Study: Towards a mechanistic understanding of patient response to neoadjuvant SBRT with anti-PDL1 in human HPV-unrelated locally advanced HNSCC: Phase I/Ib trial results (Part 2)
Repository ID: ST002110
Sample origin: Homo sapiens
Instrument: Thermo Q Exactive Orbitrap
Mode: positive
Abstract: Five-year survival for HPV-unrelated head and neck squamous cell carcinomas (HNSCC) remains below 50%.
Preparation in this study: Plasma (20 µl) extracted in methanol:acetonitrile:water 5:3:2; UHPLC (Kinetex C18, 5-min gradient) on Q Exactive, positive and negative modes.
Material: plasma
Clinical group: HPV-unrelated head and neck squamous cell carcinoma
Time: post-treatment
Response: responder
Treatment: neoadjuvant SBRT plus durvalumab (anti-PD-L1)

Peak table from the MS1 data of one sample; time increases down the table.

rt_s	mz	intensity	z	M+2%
2	112.520	8.7e4	-	-
2	108.517	2.0e5	-	-
3	121.966	2.6e4	-	-
3	157.974	2.4e4	-	-
3	97.065	2.3e4	-	-
4	127.112	2.0e4	-	-
4	209.028	2.4e4	-	-
4	76.076	1.8e4	-	-
4	99.013	6.4e4	-	-
4	330.916	1.8e4	-	-
5	135.926	2.6e4	-	-
5	69.070	2.4e4	-	-
5	223.096	2.0e4	-	-
5	135.117	2.3e4	-	-
5	200.012	2.2e4	-	-
5	332.977	2.0e4	-	-
6	126.091	2.3e4	-	-
6	211.044	2.2e4	-	-
6	115.095	2.1e4	-	-
6	206.988	2.0e4	-	-
6	95.044	3.5e4	-	-
6	156.997	2.5e4	-	-
6	281.922	2.4e4	-	-
6	217.954	2.3e4	-	-
6	182.948	2.1e4	-	-
7	99.014	5.3e4	-	-
7	201.991	2.6e4	-	-
7	124.097	2.2e4	-	-
7	174.112	2.4e4	-	-
8	83.038	2.5e4	-	-
8	115.039	2.2e4	-	-
8	101.011	3.0e4	-	-
8	159.962	1.8e4	-	-
8	99.092	2.7e4	-	-
8	132.066	2.7e4	-	-
8	113.107	2.3e4	-	-
8	200.991	2.2e4	-	-
9	110.522	9.4e4	-	-
9	99.014	6.1e4	-	-
9	354.041	3.0e4	-	-
9	234.133	2.5e4	-	-
9	235.092	2.4e4	-	-
9	161.128	2.4e4	-	-
9	134.081	2.3e4	-	-
9	213.024	2.3e4	-	-
9	195.138	2.2e4	-	-
9	126.055	2.1e4	-	-
9	168.123	2.1e4	-	-
9	176.927	2.1e4	-	-
9	70.493	2.3e4	-	-
9	85.028	2.4e4	-	-
9	135.080	2.1e4	-	-
9	173.984	2.1e4	-	-
10	84.959	2.3e4	-	-
10	253.070	2.0e4	-	-
11	121.971	1.9e4	-	-
11	101.011	2.8e4	-	-
11	153.139	1.9e4	-	-
12	76.076	2.0e4	-	-
13	94.545	2.8e4	-	-
13	206.988	1.7e4	-	-
14	180.950	2.9e4	-	-
14	234.133	2.4e4	-	-
14	173.117	2.1e4	-	-
14	117.980	1.9e4	-	-
14	167.963	1.8e4	-	-
14	229.011	2.9e4	-	-
14	254.050	2.4e4	-	-
14	193.999	2.3e4	-	-
14	356.009	2.2e4	-	-
14	125.060	2.2e4	-	-
14	185.154	2.1e4	-	-
14	202.012	2.1e4	-	-
14	83.536	2.5e4	-	-
14	102.508	2.3e4	-	-
14	153.949	2.3e4	-	-
14	113.107	2.1e4	-	-
14	183.138	2.0e4	-	-
15	99.014	6.5e4	-	-
15	207.985	2.8e4	-	-
15	213.185	2.3e4	-	-
15	115.039	2.2e4	-	-
15	135.080	2.2e4	-	-
16	152.036	2.5e4	-	-
16	101.012	2.9e4	-	-
16	156.102	1.6e4	-	-
17	190.050	3.2e4	-	-
17	278.897	2.7e4	-	-
17	83.038	2.3e4	-	-
17	72.937	2.0e4	-	-
17	221.994	1.9e4	-	-
17	253.070	2.6e4	-	-
17	252.174	1.9e4	-	-
17	323.885	2.9e4	-	-
17	95.044	2.8e4	-	-
18	183.138	2.2e4	-	-
18	85.040	1.8e4	-	-
18	99.014	6.4e4	-	-
18	132.035	4.0e4	-	-
18	101.011	3.1e4	-	-
18	166.004	2.9e4	-	-
18	96.515	2.4e4	-	-
18	97.969	2.2e4	-	-
18	254.050	2.0e4	-	-
18	86.079	1.9e4	-	-
18	113.107	2.5e4	-	-
18	161.128	2.4e4	-	-
19	151.075	2.2e4	-	-
19	159.963	1.8e4	-	-
19	211.044	2.2e4	-	-
20	135.117	1.8e4	-	-
20	102.509	1.7e4	-	-
20	132.066	2.8e4	-	-
20	180.951	2.6e4	-	-
20	84.960	2.2e4	-	-
20	223.096	2.1e4	-	-
20	124.097	2.0e4	-	-
20	156.102	1.9e4	-	-
20	165.091	1.8e4	-	-
21	99.014	5.6e4	-	-
21	202.012	1.9e4	-	-
22	123.117	2.5e4	-	-
22	86.084	2.5e4	-	-
22	351.012	2.2e4	-	-
22	177.956	2.1e4	-	-
23	173.080	2.6e4	-	-
23	157.974	2.3e4	-	-
23	174.112	2.2e4	-	-
23	152.036	2.2e4	-	-
23	166.004	1.9e4	-	-
23	129.055	1.8e4	-	-
23	101.011	3.1e4	-	-
23	135.926	2.8e4	-	-
23	324.883	2.7e4	-	-
23	155.070	2.7e4	-	-
23	156.997	2.7e4	-	-
23	160.986	2.4e4	-	-
23	173.117	2.3e4	-	-
23	76.076	2.3e4	-	-
23	197.001	2.3e4	-	-
23	137.079	2.2e4	-	-
23	135.081	2.1e4	-	-
23	145.960	2.0e4	-	-
23	129.091	2.0e4	-	-
23	161.003	2.0e4	-	-
23	269.902	1.9e4	-	-
23	151.937	1.9e4	-	-
23	110.060	1.8e4	-	-
23	173.984	1.8e4	-	-
23	137.096	2.6e4	-	-
23	160.097	1.9e4	-	-
23	173.030	1.9e4	-	-
24	91.050	2.1e4	-	-
24	134.081	2.5e4	-	-
24	234.170	2.1e4	-	-
24	356.010	2.3e4	-	-
24	211.044	2.2e4	-	-
25	83.536	2.3e4	-	-
25	235.092	2.1e4	-	-
25	101.011	3.1e4	-	-
25	87.004	2.5e4	-	-
25	69.070	2.2e4	-	-
26	88.023	3.1e4	-	-
26	159.084	2.5e4	-	-
26	83.038	1.8e4	-	-
27	213.024	2.4e4	-	-
27	127.112	2.3e4	-	-
27	96.515	1.9e4	-	-
27	76.076	1.7e4	-	-
27	137.079	1.9e4	-	-
27	305.017	1.7e4	-	-
28	125.060	3.0e4	-	-
28	229.011	2.6e4	-	-
28	70.492	2.6e4	-	-
28	168.123	2.4e4	-	-
28	167.963	2.1e4	-	-
28	235.092	1.9e4	-	-
28	99.014	6.4e4	-	-
28	124.978	2.1e4	-	-
28	173.079	2.1e4	-	-
29	112.076	2.4e4	-	-
29	174.112	2.1e4	-	-
29	269.902	2.8e4	-	-
29	185.154	2.7e4	-	-
29	209.154	2.3e4	-	-
29	354.041	2.8e4	-	-
29	116.524	2.8e4	-	-
29	173.080	2.7e4	-	-
29	281.922	2.7e4	-	-
29	181.993	2.6e4	-	-
29	122.096	2.4e4	-	-
29	157.974	2.4e4	-	-
29	86.079	2.1e4	-	-
30	101.011	3.3e4	-	-
30	136.925	2.8e4	-	-
31	99.014	5.3e4	-	-
31	176.927	2.5e4	-	-
31	209.028	2.5e4	-	-
31	174.112	2.4e4	-	-
32	241.216	2.4e4	-	-
32	193.999	1.8e4	-	-
32	135.102	2.9e4	-	-
32	160.097	2.0e4	-	-
32	157.948	1.8e4	-	-
32	138.980	2.8e4	-	-
32	325.220	2.8e4	-	-
32	323.885	2.8e4	-	-
32	94.065	2.6e4	-	-
32	97.065	2.6e4	-	-
32	134.081	2.5e4	-	-
32	207.985	2.4e4	-	-
32	173.117	2.3e4	-	-
32	126.091	2.3e4	-	-
32	114.066	2.3e4	-	-
32	296.863	2.2e4	-	-
32	213.024	2.2e4	-	-
32	234.133	2.1e4	-	-
32	212.944	2.0e4	-	-
32	198.978	1.9e4	-	-
33	383.982	3.2e4	-	-
33	133.927	2.9e4	-	-
33	290.887	2.8e4	-	-
33	161.003	2.8e4	-	-
33	121.966	2.5e4	-	-
33	126.055	2.4e4	-	-
33	132.066	2.4e4	-	-
33	126.128	2.3e4	-	-
33	135.117	2.1e4	-	-
33	177.956	2.0e4	-	-
33	153.948	3.2e5	-	-
33	167.963	3.1e5	-	-
33	180.951	2.7e5	-	-
33	182.948	2.6e5	-	-
34	89.507	3.4e5	-	-
34	171.959	1.4e5	-	-
34	271.916	3.5e5	-	-
34	84.011	3.4e5	-	-
34	279.924	2.7e5	-	-
34	273.916	2.0e5	-	-
34	158.981	2.0e5	-	-
34	136.062	1.9e5	-	-
34	312.943	1.8e5	-	-
34	251.929	1.8e5	-	-
34	325.019	1.5e5	-	-
34	108.067	1.3e5	-	-
34	404.872	1.3e5	-	-
34	204.888	1.2e5	-	-
34	340.997	1.2e5	-	-
34	112.520	1.0e5	-	-
34	174.995	9.2e4	-	-
34	159.017	2.9e5	-	-
34	375.873	2.7e5	-	-
34	136.008	2.6e5	-	-
34	216.017	2.2e5	-	-
34	212.032	1.2e5	-	-
34	314.943	1.1e5	-	-
34	305.912	9.9e4	-	-
35	72.028	1.2e5	-	-
35	330.931	1.2e5	-	-
35	439.932	1.1e5	-	-
35	186.027	9.8e4	-	-
35	160.987	9.7e4	-	-
35	71.530	9.6e4	-	-
35	168.025	9.2e4	-	-
35	292.925	8.9e4	-	-
35	247.948	2.9e5	-	-
35	359.895	2.6e5	-	-
35	86.992	1.7e5	-	-
35	170.041	1.3e5	-	-
35	105.021	1.3e5	-	-
35	231.935	1.2e5	-	-
35	460.852	8.3e4	-	-
35	170.066	3.7e5	-	-
35	410.951	3.4e5	-	-
35	346.908	3.2e5	-	-
35	442.878	3.0e5	-	-
35	184.030	2.9e5	-	-
35	229.937	2.9e5	-	-
35	218.984	2.5e5	-	-
35	254.986	2.4e5	-	-
35	299.963	2.2e5	-	-
35	89.545	2.1e5	-	-
35	325.951	2.1e5	-	-
35	198.011	1.9e5	-	-
35	263.946	1.9e5	-	-
35	394.973	1.9e5	-	-
35	197.041	1.8e5	-	-
35	235.951	1.8e5	-	-
35	101.053	1.8e5	-	-
35	302.003	1.5e5	-	-
35	244.946	1.3e5	-	-
35	177.051	1.0e5	-	-
36	328.897	3.4e5	-	-
36	184.003	3.0e5	-	-
36	243.959	1.8e5	-	-
36	68.982	1.6e5	-	-
36	142.035	1.6e5	-	-
36	371.957	1.4e5	-	-
36	195.062	1.3e5	-	-
36	249.945	1.2e5	-	-
36	572.836	1.0e5	-	-
36	263.926	3.5e5	-	-
36	138.511	3.3e5	-	-
36	84.038	3.3e5	-	-
36	105.003	3.2e5	-	-
36	499.882	3.0e5	-	-
36	111.537	2.9e5	-	-
36	231.065	2.6e5	-	-
36	247.912	2.5e5	-	-
36	126.983	2.4e5	-	-
36	371.921	2.4e5	-	-
36	260.924	2.3e5	-	-
36	106.023	2.0e5	-	-
36	157.005	1.8e5	-	-
36	115.028	1.7e5	-	-
36	177.007	1.7e5	-	-
36	284.986	1.6e5	-	-
36	92.541	1.4e5	-	-
36	134.012	1.2e5	-	-
36	98.523	9.7e4	-	-
36	341.931	9.2e4	-	-
36	81.014	3.4e5	-	-
36	157.028	3.4e5	-	-
36	111.549	3.2e5	-	-
36	91.527	3.2e5	-	-
36	104.532	3.1e5	-	-
36	312.934	3.1e5	-	-
36	155.505	2.9e5	-	-
36	515.859	2.9e5	-	-
36	175.003	2.9e5	-	-
36	158.012	2.9e5	-	-
36	80.988	2.8e5	-	-
36	284.937	2.8e5	-	-
36	300.963	2.7e5	-	-
36	437.911	2.7e5	-	-
36	190.965	2.6e5	-	-
36	186.019	2.5e5	-	-
36	115.087	2.5e5	-	-
36	236.921	2.1e5	-	-
36	588.813	2.0e5	-	-
36	158.049	2.0e5	-	-
36	117.022	2.0e5	-	-
36	92.024	1.9e5	-	-
36	177.996	1.9e5	-	-
36	140.015	1.8e5	-	-
36	211.039	1.8e5	-	-
36	389.894	1.7e5	-	-
36	145.017	1.4e5	-	-
36	106.963	1.4e5	-	-
36	510.860	1.3e5	-	-
36	218.910	9.4e4	-	-
37	106.029	3.5e5	-	-
37	300.915	3.2e5	-	-
37	113.035	3.0e5	-	-
37	93.015	2.6e5	-	-
37	211.478	2.4e5	-	-
37	101.528	2.3e5	-	-
37	668.833	2.2e5	-	-
37	124.544	2.1e5	-	-
37	103.532	1.7e5	-	-
37	70.511	1.6e5	-	-
37	93.024	1.5e5	-	-
37	74.975	1.5e5	-	-
37	88.525	1.2e5	-	-
37	81.016	1.0e5	-	-
37	434.853	3.7e5	-	-
37	538.876	3.2e5	-	-
37	292.914	2.7e5	-	-
37	606.864	2.3e5	-	-
37	674.851	2.2e5	-	-
37	224.927	2.1e5	-	-
37	278.892	2.0e5	-	-
37	253.047	1.4e5	-	-
37	206.954	1.3e5	-	-
37	476.906	3.2e5	-	-
37	544.893	2.7e5	-	-
37	660.806	1.8e5	-	-
37	388.857	1.6e5	-	-
37	110.071	1.1e5	-	-
37	157.083	8.2e4	-	-
38	270.977	3.7e5	-	-
38	848.794	3.4e5	-	-
38	741.834	2.7e5	-	-
38	612.881	2.4e5	-	-
38	916.782	2.3e5	-	-
38	456.844	2.3e5	-	-
38	313.035	2.0e5	-	-
38	592.819	1.7e5	-	-
38	524.831	1.7e5	-	-
38	968.796	1.6e5	-	-
38	728.793	1.6e5	-	-
38	327.051	3.5e5	-	-
38	736.856	2.3e5	-	-
38	668.869	2.2e5	-	-
38	317.115	2.0e5	-	-
38	788.824	1.8e5	-	-
38	155.079	1.7e5	-	-
38	298.052	1.6e5	-	-
38	286.951	1.5e5	-	-
38	83.022	1.4e5	-	-
